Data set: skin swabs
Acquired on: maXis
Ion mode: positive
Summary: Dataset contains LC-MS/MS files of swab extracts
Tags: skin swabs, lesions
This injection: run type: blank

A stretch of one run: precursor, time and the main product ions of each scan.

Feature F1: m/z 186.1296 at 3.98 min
1. 77.002	49
2. 93.037	58
3. 99.060	75
4. 102.040	49
5. 112.112	48
6. 125.031	58
7. 127.091	126
8. 128.097	63
9. 130.998	51
10. 135.081	60
11. 145.104	362
12. 161.099	39
13. 163.112	593
14. 163.961	51
15. 164.114	157
16. 168.094	47
17. 181.129	80
18. 186.128	999

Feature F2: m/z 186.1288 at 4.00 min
1. 89.037	85
2. 99.967	74
3. 117.044	67
4. 127.072	74
5. 127.088	273
6. 128.096	102
7. 135.942	88
8. 144.966	98
9. 145.103	387
10. 147.109	55
11. 163.113	999
12. 167.141	89
13. 181.122	202
14. 182.131	62
15. 186.130	739

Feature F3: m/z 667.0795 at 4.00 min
1. 274.928	129
2. 288.034	188
3. 292.922	162
4. 371.970	99
5. 379.715	129
6. 393.975	166
7. 424.481	196
8. 426.989	143
9. 432.731	103
10. 448.692	82
11. 528.657	78
12. 555.795	103
13. 558.002	124
14. 622.024	999
15. 623.025	139
16. 626.319	129
17. 630.981	63
18. 664.425	80

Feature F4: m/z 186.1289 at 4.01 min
1. 97.045	216
2. 117.073	78
3. 118.027	129
4. 127.090	257
5. 145.102	659
6. 145.930	89
7. 163.112	475
8. 164.115	116
9. 167.101	122
10. 170.081	73
11. 181.129	100
12. 182.126	89
13. 186.132	999

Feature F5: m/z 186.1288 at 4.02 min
1. 84.039	144
2. 127.087	140
3. 145.100	485
4. 145.874	69
5. 163.112	999
6. 163.936	104
7. 168.099	177
8. 181.131	75
9. 186.131	624

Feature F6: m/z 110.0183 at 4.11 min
1. 89.483	323
2. 89.501	417
3. 90.004	288
4. 90.524	311
5. 90.899	147
6. 98.510	999
7. 110.018	500

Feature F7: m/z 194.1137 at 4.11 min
1. 83.088	94
2. 93.064	356
3. 112.037	367
4. 135.039	182
5. 176.910	161
6. 177.123	73
7. 194.116	999

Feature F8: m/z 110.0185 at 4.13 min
1. 87.006	704
2. 102.031	554
3. 110.017	999

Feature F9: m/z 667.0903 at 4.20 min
1. 177.988	109
2. 247.995	226
3. 285.932	193
4. 332.945	236
5. 345.857	53
6. 351.955	188
7. 377.883	137
8. 446.809	53
9. 477.977	125
10. 483.044	180
11. 519.994	203
12. 539.999	142
13. 557.999	86
14. 605.808	81
15. 618.163	66
16. 622.036	999
17. 623.999	51
18. 625.690	56

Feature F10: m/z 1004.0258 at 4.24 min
1. 129.100	210
2. 136.065	130
3. 374.062	127
4. 445.211	190
5. 484.292	127
6. 493.281	111
7. 502.705	106
8. 524.873	118
9. 606.165	180
10. 618.744	123
11. 642.330	139
12. 735.764	125
13. 791.392	130
14. 849.023	143
15. 932.546	206
16. 943.990	999
17. 944.992	365
18. 959.869	125

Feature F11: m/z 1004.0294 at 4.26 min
1. 228.116	168
2. 454.250	171
3. 470.806	123
4. 474.734	114
5. 624.388	140
6. 656.893	165
7. 675.450	87
8. 748.898	71
9. 790.783	126
10. 794.352	97
11. 871.958	102
12. 891.777	218
13. 913.898	76
14. 920.742	97
15. 944.001	999
16. 944.988	312
17. 945.041	149
18. 945.145	111

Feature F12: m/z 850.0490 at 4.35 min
1. 240.836	336
2. 256.126	225
3. 319.931	255
4. 339.945	327
5. 406.823	251
6. 434.000	225
7. 449.246	238
8. 488.697	391
9. 529.231	315
10. 564.272	255
11. 617.809	336
12. 656.499	247
13. 689.963	264
14. 764.900	353
15. 784.950	404
16. 807.995	999
17. 835.988	272
18. 850.057	587

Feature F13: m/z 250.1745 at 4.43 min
1. 127.111	601
2. 156.956	132
3. 202.994	438
4. 206.147	999

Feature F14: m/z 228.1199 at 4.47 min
1. 95.080	131
2. 96.959	186
3. 97.101	366
4. 116.079	217
5. 122.104	105
6. 144.921	96
7. 151.167	160
8. 155.142	98
9. 164.941	126
10. 164.976	123
11. 170.067	149
12. 175.149	105
13. 184.091	31
14. 190.953	78
15. 193.159	105
16. 206.977	56
17. 228.117	999

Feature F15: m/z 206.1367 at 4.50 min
1. 76.073	142
2. 82.945	170
3. 188.124	125
4. 189.133	140
5. 206.134	999

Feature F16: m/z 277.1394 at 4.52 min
1. 107.087	299
2. 207.114	124
3. 216.124	281
4. 254.877	53
5. 277.140	999

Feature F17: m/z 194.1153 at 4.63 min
1. 133.059	181
2. 136.047	220
3. 177.102	212
4. 194.114	999

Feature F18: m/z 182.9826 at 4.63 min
1. 97.967	207
2. 124.168	118
3. 141.956	999
4. 142.962	255
5. 143.992	264
6. 156.980	299
7. 159.968	500
8. 161.971	232

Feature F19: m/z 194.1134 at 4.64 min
1. 135.046	900
2. 170.924	999
3. 188.031	691

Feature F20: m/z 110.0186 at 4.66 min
1. 87.004	337
2. 90.939	289
3. 98.509	999
4. 99.511	425
5. 107.648	214
6. 110.020	279

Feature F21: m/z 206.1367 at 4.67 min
1. 102.059	87
2. 132.065	114
3. 170.112	61
4. 188.095	82
5. 188.124	144
6. 206.136	999

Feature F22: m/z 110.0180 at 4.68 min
1. 81.950	480
2. 97.022	816
3. 99.013	999
4. 110.018	778

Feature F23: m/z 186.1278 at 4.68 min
1. 97.965	999
2. 162.996	867
3. 163.113	724
4. 175.074	856

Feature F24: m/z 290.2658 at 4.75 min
1. 121.008	87
2. 224.899	158
3. 245.284	76
4. 290.263	999

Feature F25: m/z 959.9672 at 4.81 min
1. 301.087	236
2. 355.002	319
3. 370.207	262
4. 439.022	175
5. 454.890	195
6. 485.722	223
7. 532.870	198
8. 575.291	233
9. 589.791	262
10. 616.010	163
11. 622.920	198
12. 709.990	172
13. 745.877	421
14. 806.357	198
15. 873.874	306
16. 922.002	166
17. 957.990	214
18. 959.975	999

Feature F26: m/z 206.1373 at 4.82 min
1. 80.943	797
2. 103.060	747
3. 188.124	636
4. 189.099	999

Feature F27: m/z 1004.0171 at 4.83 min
1. 170.077	78
2. 283.143	75
3. 344.091	83
4. 378.805	58
5. 458.929	63
6. 639.416	59
7. 656.682	56
8. 686.950	85
9. 725.709	64
10. 884.484	54
11. 885.739	55
12. 910.789	62
13. 934.951	88
14. 943.990	999
15. 944.946	76
16. 944.993	62
17. 945.250	68
18. 984.496	191

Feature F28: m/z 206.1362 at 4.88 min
1. 102.055	123
2. 143.994	52
3. 170.117	149
4. 171.119	87
5. 188.124	151
6. 190.847	66
7. 206.135	999

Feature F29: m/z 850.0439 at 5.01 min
1. 140.061	356
2. 226.175	287
3. 246.912	185
4. 391.200	198
5. 416.850	315
6. 431.803	195
7. 490.771	178
8. 524.975	267
9. 544.094	185
10. 578.991	205
11. 704.211	171
12. 753.211	171
13. 793.682	342
14. 802.465	198
15. 807.995	736
16. 808.992	171
17. 846.156	479
18. 850.050	999

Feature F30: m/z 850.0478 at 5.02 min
1. 154.997	186
2. 212.136	148
3. 244.083	146
4. 414.967	191
5. 439.818	136
6. 543.948	179
7. 563.970	154
8. 599.369	143
9. 661.765	133
10. 664.955	161
11. 673.274	184
12. 675.966	231
13. 730.087	131
14. 730.880	143
15. 790.818	179
16. 807.996	999
17. 822.947	214
18. 850.056	486

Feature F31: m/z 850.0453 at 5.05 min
1. 228.119	187
2. 247.916	220
3. 284.950	253
4. 299.969	235
5. 319.926	238
6. 348.968	217
7. 457.020	140
8. 471.969	190
9. 507.031	211
10. 543.969	131
11. 552.647	131
12. 585.030	217
13. 637.837	161
14. 675.974	178
15. 698.111	155
16. 808.009	999
17. 811.006	152
18. 850.051	282

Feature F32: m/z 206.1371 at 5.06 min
1. 103.077	95
2. 115.071	117
3. 125.986	113
4. 159.090	116
5. 170.113	132
6. 170.146	25
7. 171.118	113
8. 188.131	124
9. 206.136	999

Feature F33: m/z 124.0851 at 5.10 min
1. 112.038	155
2. 113.977	146
3. 113.999	203
4. 124.085	999

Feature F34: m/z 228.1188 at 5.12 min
1. 129.054	71
2. 152.972	85
3. 186.948	86
4. 191.923	82
5. 228.117	999

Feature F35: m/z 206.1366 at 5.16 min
1. 102.055	72
2. 170.115	163
3. 177.115	144
4. 186.954	45
5. 187.120	147
6. 206.135	999

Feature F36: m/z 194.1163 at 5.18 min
1. 107.046	270
2. 111.010	500
3. 124.120	50
4. 138.065	404
5. 156.114	475
6. 172.971	179
7. 175.915	828
8. 194.113	999

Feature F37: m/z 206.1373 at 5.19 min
1. 102.061	57
2. 163.095	67
3. 170.120	48
4. 188.116	101
5. 189.126	48
6. 206.135	999

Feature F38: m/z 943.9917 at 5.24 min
1. 83.022	80
2. 212.132	132
3. 228.120	140
4. 332.121	79
5. 351.172	81
6. 386.203	77
7. 401.084	79
8. 427.009	84
9. 527.794	97
10. 575.143	79
11. 584.934	84
12. 812.891	81
13. 844.394	90
14. 859.045	78
15. 878.757	78
16. 908.221	194
17. 910.032	157
18. 943.994	999

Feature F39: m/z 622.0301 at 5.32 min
1. 150.124	47
2. 191.968	51
3. 192.137	59
4. 206.962	36
5. 228.117	65
6. 229.955	34
7. 252.933	34
8. 265.950	53
9. 283.939	42
10. 289.936	42
11. 316.933	51
12. 329.954	36
13. 391.964	37
14. 540.012	107
15. 558.009	85
16. 562.020	44
17. 619.102	41
18. 622.026	999

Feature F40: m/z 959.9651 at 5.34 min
1. 154.044	246
2. 214.947	204
3. 475.191	134
4. 622.009	197
5. 630.068	211
6. 664.922	190
7. 711.002	144
8. 716.842	222
9. 787.589	190
10. 789.955	127
11. 810.784	158
12. 846.099	211
13. 874.714	137
14. 917.855	116
15. 921.910	155
16. 954.871	756
17. 957.977	123
18. 959.962	999

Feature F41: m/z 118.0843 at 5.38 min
1. 97.943	100
2. 118.084	999

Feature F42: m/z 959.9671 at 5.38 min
1. 83.027	214
2. 140.066	248
3. 187.059	228
4. 240.970	214
5. 245.072	196
6. 363.210	153
7. 378.781	147
8. 400.752	277
9. 428.271	150
10. 693.687	115
11. 803.495	147
12. 868.833	185
13. 874.774	127
14. 899.396	361
15. 907.698	130
16. 921.683	153
17. 923.004	130
18. 959.958	999

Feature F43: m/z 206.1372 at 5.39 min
1. 76.076	108
2. 87.075	140
3. 103.073	114
4. 158.112	87
5. 188.123	69
6. 189.118	52
7. 194.984	79
8. 206.136	999

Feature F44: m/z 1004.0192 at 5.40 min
1. 90.978	115
2. 235.103	93
3. 251.118	113
4. 268.162	101
5. 278.150	99
6. 376.683	91
7. 432.083	141
8. 438.955	106
9. 742.725	83
10. 747.780	86
11. 781.059	118
12. 803.708	89
13. 875.240	94
14. 924.391	96
15. 943.986	999
16. 945.003	236
17. 945.982	79
18. 970.191	108

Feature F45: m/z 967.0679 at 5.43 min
1. 176.878	99
2. 226.107	80
3. 229.932	74
4. 248.916	84
5. 250.903	101
6. 295.024	94
7. 321.915	80
8. 371.198	91
9. 433.968	89
10. 452.945	82
11. 453.946	75
12. 609.772	81
13. 679.994	76
14. 789.995	109
15. 834.872	75
16. 873.745	74
17. 922.008	999
18. 922.991	100

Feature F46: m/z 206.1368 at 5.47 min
1. 95.046	639
2. 107.946	731
3. 125.990	999
4. 185.069	443
5. 189.100	742

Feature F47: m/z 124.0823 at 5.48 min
1. 113.964	285
2. 124.084	999

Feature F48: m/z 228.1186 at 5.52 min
1. 98.099	77
2. 114.946	106
3. 164.916	111
4. 169.006	163
5. 173.917	89
6. 195.993	117
7. 228.115	999

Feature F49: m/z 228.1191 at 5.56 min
1. 145.925	123
2. 169.159	40
3. 228.117	999

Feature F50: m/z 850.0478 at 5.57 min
1. 121.024	236
2. 228.133	485
3. 256.818	311
4. 310.958	203
5. 317.937	240
6. 441.999	174
7. 480.012	220
8. 489.866	203
9. 566.120	282
10. 579.640	195
11. 654.906	240
12. 655.954	282
13. 738.130	340
14. 739.722	253
15. 774.016	328
16. 807.989	999
17. 808.034	452
18. 808.996	332

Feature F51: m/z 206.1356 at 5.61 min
1. 102.052	205
2. 124.071	111
3. 165.107	78
4. 170.017	81
5. 206.137	999

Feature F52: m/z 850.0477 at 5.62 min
1. 211.144	150
2. 223.132	170
3. 225.090	222
4. 246.869	220
5. 258.966	180
6. 375.064	183
7. 411.959	195
8. 441.179	173
9. 471.965	165
10. 563.958	197
11. 603.032	153
12. 675.985	187
13. 687.437	178
14. 689.858	249
15. 743.680	160
16. 776.823	180
17. 808.003	999
18. 808.992	173

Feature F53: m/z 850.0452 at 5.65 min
1. 228.136	146
2. 267.016	146
3. 268.998	159
4. 332.174	136
5. 360.934	148
6. 416.109	163
7. 444.964	102
8. 447.802	125
9. 453.670	142
10. 527.780	240
11. 649.155	125
12. 675.989	123
13. 676.027	123
14. 788.832	140
15. 808.005	999
16. 808.987	265
17. 809.017	369
18. 850.051	403

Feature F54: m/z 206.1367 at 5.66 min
1. 102.051	42
2. 131.070	140
3. 188.128	86
4. 206.135	999

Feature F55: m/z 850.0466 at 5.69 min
1. 281.143	159
2. 300.921	126
3. 319.933	92
4. 459.000	148
5. 505.051	122
6. 545.254	148
7. 563.023	142
8. 578.774	87
9. 595.063	94
10. 645.294	179
11. 677.010	164
12. 731.689	57
13. 734.226	111
14. 770.777	129
15. 773.672	72
16. 807.996	999
17. 810.989	120
18. 829.520	61

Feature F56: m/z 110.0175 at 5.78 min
1. 79.017	351
2. 86.008	322
3. 90.003	381
4. 110.020	999

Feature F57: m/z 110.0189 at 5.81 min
1. 82.993	314
2. 86.999	263
3. 88.091	137
4. 97.007	318
5. 110.016	999

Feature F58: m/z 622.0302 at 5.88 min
1. 133.086	60
2. 228.909	66
3. 229.959	70
4. 266.250	75
5. 289.939	67
6. 309.942	92
7. 311.948	62
8. 321.986	50
9. 352.939	84
10. 371.157	44
11. 391.983	56
12. 393.972	61
13. 475.997	71
14. 493.131	93
15. 506.574	78
16. 540.011	91
17. 558.032	57
18. 622.033	999

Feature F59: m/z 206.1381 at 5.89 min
1. 188.128	263
2. 206.137	999

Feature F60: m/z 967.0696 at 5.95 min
1. 143.059	124
2. 199.082	185
3. 228.121	112
4. 253.049	94
5. 320.907	96
6. 353.846	123
7. 380.035	143
8. 431.906	92
9. 509.791	97
10. 523.956	106
11. 691.889	99
12. 760.423	104
13. 789.973	109
14. 846.452	101
15. 848.870	129
16. 913.499	91
17. 922.008	999
18. 923.012	160
